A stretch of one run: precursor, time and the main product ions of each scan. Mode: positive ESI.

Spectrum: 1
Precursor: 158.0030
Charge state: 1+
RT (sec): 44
MZ|height
97.0072|158
106.9917|174
125.0022|1000
130.0070|28
148.0184|53
158.0027|83

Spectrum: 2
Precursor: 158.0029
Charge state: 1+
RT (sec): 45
MZ|height
97.0072|168
106.9916|190
125.0022|1000
130.0076|42
143.0133|21
148.0179|44
158.0027|78

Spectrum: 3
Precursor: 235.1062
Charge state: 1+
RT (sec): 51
MZ|height
111.0533|178
113.9633|34
131.9738|55
151.0386|464
174.9916|10
193.0021|20
207.0535|14
224.9292|11
229.9277|18
235.1055|1000

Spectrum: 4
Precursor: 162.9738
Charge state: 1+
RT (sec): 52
MZ|height
62.9817|226
64.0302|149
78.9278|168
84.9593|381
90.1142|177
102.9697|400
103.0672|138
103.9292|145
105.0628|151
105.0757|175
107.0844|234
120.9806|1000
138.9905|418
139.9811|453

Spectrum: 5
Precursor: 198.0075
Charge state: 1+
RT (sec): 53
MZ|height
64.0822|38
66.9347|37
80.9687|42
125.8702|38
135.9045|86
166.1793|43
174.9315|113
174.9906|257
193.0016|1000

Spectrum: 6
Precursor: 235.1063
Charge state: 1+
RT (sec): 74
MZ|height
111.0533|160
113.9638|21
131.9737|39
151.0388|479
207.0543|10
229.9292|18
235.1059|1000

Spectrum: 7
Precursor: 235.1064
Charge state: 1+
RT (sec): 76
MZ|height
111.0534|153
113.9632|22
131.9736|30
151.0389|486
184.9306|10
229.9270|17
235.1059|1000

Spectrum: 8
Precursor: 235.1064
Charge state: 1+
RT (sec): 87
MZ|height
111.0533|164
113.9637|15
131.9734|26
151.0387|475
207.0547|10
229.9288|13
235.1057|1000

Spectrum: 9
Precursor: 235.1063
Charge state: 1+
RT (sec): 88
MZ|height
111.0534|169
113.9631|12
131.9742|21
151.0388|485
207.0307|14
207.0538|14
229.9275|25
235.1058|1000

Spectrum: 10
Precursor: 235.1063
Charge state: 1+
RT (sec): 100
MZ|height
111.0533|166
113.9634|10
131.9742|23
148.9894|22
151.0387|482
207.0311|40
207.0543|15
229.9270|19
235.1056|1000

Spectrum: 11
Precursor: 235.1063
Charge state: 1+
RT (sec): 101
MZ|height
111.0533|165
113.9636|18
131.9740|18
148.9888|18
151.0387|484
207.0310|31
207.0531|11
229.9280|20
235.1057|1000

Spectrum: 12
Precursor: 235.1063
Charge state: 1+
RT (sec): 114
MZ|height
111.0533|161
113.9639|15
131.9741|19
151.0387|458
229.9281|16
235.1057|1000

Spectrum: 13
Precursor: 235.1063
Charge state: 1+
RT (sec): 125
MZ|height
111.0533|174
113.9632|15
131.9738|19
151.0387|474
163.0046|13
207.0308|52
229.9277|19
235.1058|1000

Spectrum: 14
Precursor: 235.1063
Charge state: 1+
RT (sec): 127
MZ|height
83.0851|15
111.0532|178
113.9626|12
131.9733|17
151.0386|466
207.0296|49
207.0537|12
229.9258|12
235.1056|1000

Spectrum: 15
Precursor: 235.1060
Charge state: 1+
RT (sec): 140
MZ|height
111.0532|166
113.9634|13
131.9745|24
151.0386|470
207.0520|11
229.9288|17
235.1056|1000

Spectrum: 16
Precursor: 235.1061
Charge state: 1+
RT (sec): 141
MZ|height
111.0533|170
131.9736|18
151.0387|466
207.0530|12
235.1058|1000

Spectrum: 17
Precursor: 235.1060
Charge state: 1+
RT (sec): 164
MZ|height
111.0534|165
113.9634|13
131.9739|21
151.0387|490
198.9708|11
229.9282|21
235.1058|1000

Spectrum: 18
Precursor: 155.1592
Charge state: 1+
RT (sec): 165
MZ|height
91.0539|157
92.0601|279
121.0978|752
155.1588|1000

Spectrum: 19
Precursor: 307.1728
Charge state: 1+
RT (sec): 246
MZ|height
185.1363|1000
186.1396|78
307.1729|732

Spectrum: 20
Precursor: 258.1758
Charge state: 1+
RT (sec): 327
MZ|height
52.9767|36
55.0037|37
73.9520|38
151.0494|51
161.9559|44
167.0854|277
168.0886|868
169.0918|1000
180.1442|45
182.8839|43

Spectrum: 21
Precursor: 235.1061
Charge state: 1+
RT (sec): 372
MZ|height
51.9864|10
52.0442|10
67.0826|10
76.9363|12
78.9507|10
86.9542|12
94.9941|10
111.0533|189
151.0387|473
179.1060|13
207.0530|22
229.9256|17
235.1049|1000

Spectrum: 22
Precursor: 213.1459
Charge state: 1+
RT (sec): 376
MZ|height
59.9190|19
59.9221|21
60.0671|18
72.9833|18
102.0786|17
130.8949|19
163.8424|20
165.1354|21
182.8415|21
207.8723|19
213.1452|1000

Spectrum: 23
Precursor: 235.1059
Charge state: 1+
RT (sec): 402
MZ|height
59.0388|11
80.0128|11
88.0504|12
99.0437|55
111.0531|198
135.0791|11
151.0386|479
170.1869|12
187.0247|13
217.1561|17
235.1058|1000

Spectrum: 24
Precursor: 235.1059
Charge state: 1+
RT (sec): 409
MZ|height
67.0900|11
96.9839|11
98.8690|11
111.0531|146
129.0060|12
151.0386|482
192.9411|13
207.0526|20
224.9913|10
229.9273|19
235.1059|1000

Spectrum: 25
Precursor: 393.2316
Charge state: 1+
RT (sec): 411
MZ|height
77.1104|29
123.9815|31
136.0211|29
149.9902|33
183.9159|29
191.1157|227
193.0828|38
210.1098|279
225.1091|32
239.1798|30
303.8042|30
352.3863|29
390.2119|29
393.2340|1000

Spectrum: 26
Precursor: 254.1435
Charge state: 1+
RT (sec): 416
MZ|height
198.0804|944
254.1428|1000

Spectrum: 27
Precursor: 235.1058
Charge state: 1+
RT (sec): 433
MZ|height
100.0706|12
111.0531|163
114.9792|14
136.9749|12
151.0386|479
179.1067|17
232.0240|11
235.1058|1000

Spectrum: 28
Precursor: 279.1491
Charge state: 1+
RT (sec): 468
MZ|height
57.0676|9
80.0264|8
95.9274|8
101.8911|8
103.8802|9
106.8458|7
107.9030|8
144.8573|8
153.9849|9
158.1177|8
222.9103|9
279.1485|1000

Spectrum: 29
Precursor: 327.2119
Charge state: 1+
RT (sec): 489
MZ|height
98.9838|417
116.9945|48
159.0423|11
174.9921|115
327.2137|1000

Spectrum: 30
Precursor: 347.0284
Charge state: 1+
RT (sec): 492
MZ|height
51.9331|64
56.9285|56
57.0507|54
71.9139|58
95.1034|56
111.1512|57
123.0570|60
153.0314|63
170.9452|66
211.0968|109
220.1456|55
222.0870|94
265.1040|1000
347.0279|512

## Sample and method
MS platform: LTQ Orbitrap Elite
Run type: blank
Project: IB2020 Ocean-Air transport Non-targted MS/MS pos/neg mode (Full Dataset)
